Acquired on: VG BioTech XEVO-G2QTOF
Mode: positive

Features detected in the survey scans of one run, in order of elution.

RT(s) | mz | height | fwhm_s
753 | 225.168 | 1.3e2 | 18
753 | 70.064 | 1.2e2 | 6
753 | 525.208 | 1.2e2 | 8
753 | 300.890 | 1.1e2 | 4
753 | 102.073 | 1.1e2 | 16
754 | 187.125 | 1.4e2 | 5
754 | 231.095 | 1.3e2 | 6
754 | 236.961 | 3.2e2 | 7
754 | 103.956 | 1.9e2 | 4
754 | 536.172 | 1.7e2 | 5
754 | 354.412 | 1.2e2 | 5
755 | 200.161 | 1.2e2 | 11
755 | 98.514 | 1.1e2 | 6
756 | 338.343 | 1.1e2 | 7
758 | 349.176 | 3.0e2 | 5
758 | 139.989 | 2.0e2 | 5
758 | 381.171 | 1.3e2 | 11
758 | 282.906 | 1.2e2 | 6
758 | 181.983 | 1.1e2 | 5
758 | 233.082 | 1.1e2 | 6
758 | 347.177 | 2.6e2 | 4
758 | 139.961 | 1.5e2 | 4
758 | 97.968 | 1.3e2 | 6
759 | 170.095 | 2.4e2 | 6
759 | 353.211 | 1.1e2 | 3
759 | 231.097 | 1.8e2 | 3
760 | 367.193 | 2.3e2 | 3
760 | 233.078 | 2.3e2 | 2
760 | 112.086 | 2.1e2 | 8
760 | 142.954 | 1.1e2 | 9
760 | 111.091 | 1.8e2 | 7
760 | 393.208 | 1.3e2 | 8
761 | 353.203 | 1.2e2 | 4
761 | 88.509 | 1.2e2 | 6
761 | 121.062 | 1.1e2 | 4
762 | 351.189 | 2.8e2 | 11
762 | 90.008 | 2.0e2 | 6
762 | 90.507 | 1.9e2 | 3
762 | 142.097 | 1.5e2 | 6
762 | 102.092 | 1.5e2 | 5
762 | 289.139 | 3.5e2 | 5
762 | 365.176 | 1.7e2 | 7
763 | 146.978 | 3.4e2 | 3
763 | 335.189 | 2.6e2 | 2
763 | 200.999 | 2.0e2 | 10
763 | 170.985 | 1.9e2 | 5
763 | 100.074 | 2.0e2 | 6
764 | 200.992 | 3.1e2 | 4
764 | 143.126 | 2.9e2 | 6
766 | 494.810 | 2.0e2 | 4
768 | 337.277 | 3.4e2 | 4
768 | 92.005 | 2.1e2 | 5
768 | 225.987 | 1.3e2 | 9
769 | 153.958 | 3.2e2 | 2
769 | 125.986 | 3.1e2 | 3
769 | 100.510 | 2.0e2 | 5
769 | 355.097 | 1.6e2 | 3
769 | 181.999 | 1.5e2 | 8
769 | 132.035 | 1.4e2 | 4
769 | 81.521 | 2.8e2 | 2
770 | 137.963 | 2.5e2 | 8
770 | 191.481 | 2.2e2 | 4
770 | 302.887 | 1.4e2 | 3
770 | 183.965 | 1.4e2 | 6
771 | 200.971 | 1.1e2 | 7
772 | 125.965 | 3.3e2 | 4
772 | 196.996 | 2.0e2 | 4
772 | 140.948 | 1.7e2 | 8
772 | 111.984 | 1.7e2 | 5
772 | 230.946 | 1.5e2 | 3
772 | 302.898 | 1.3e2 | 4
772 | 140.952 | 3.1e2 | 9
772 | 224.985 | 2.7e2 | 5
772 | 166.955 | 1.3e2 | 5
772 | 181.977 | 1.2e2 | 7
774 | 176.951 | 3.5e2 | 6
774 | 108.962 | 1.2e2 | 6
774 | 143.041 | 1.2e2 | 6
774 | 242.983 | 1.7e2 | 5
774 | 171.991 | 1.3e2 | 5
774 | 249.917 | 1.8e2 | 3
774 | 249.910 | 2.1e2 | 6
775 | 186.955 | 3.0e2 | 4
775 | 353.838 | 2.4e2 | 3
775 | 252.917 | 1.2e2 | 3
775 | 242.884 | 2.8e2 | 3
775 | 285.915 | 2.0e2 | 2
775 | 413.741 | 1.5e2 | 2
775 | 283.909 | 2.6e2 | 5
775 | 243.885 | 1.9e2 | 5
775 | 199.975 | 1.6e2 | 2
775 | 286.908 | 2.1e2 | 2
776 | 341.806 | 3.2e2 | 2
776 | 253.911 | 2.8e2 | 4
776 | 196.998 | 1.3e2 | 1
776 | 171.995 | 2.9e2 | 2
776 | 112.518 | 2.2e2 | 2
776 | 147.930 | 1.9e2 | 12
776 | 161.979 | 1.9e2 | 2
776 | 153.011 | 1.3e2 | 3
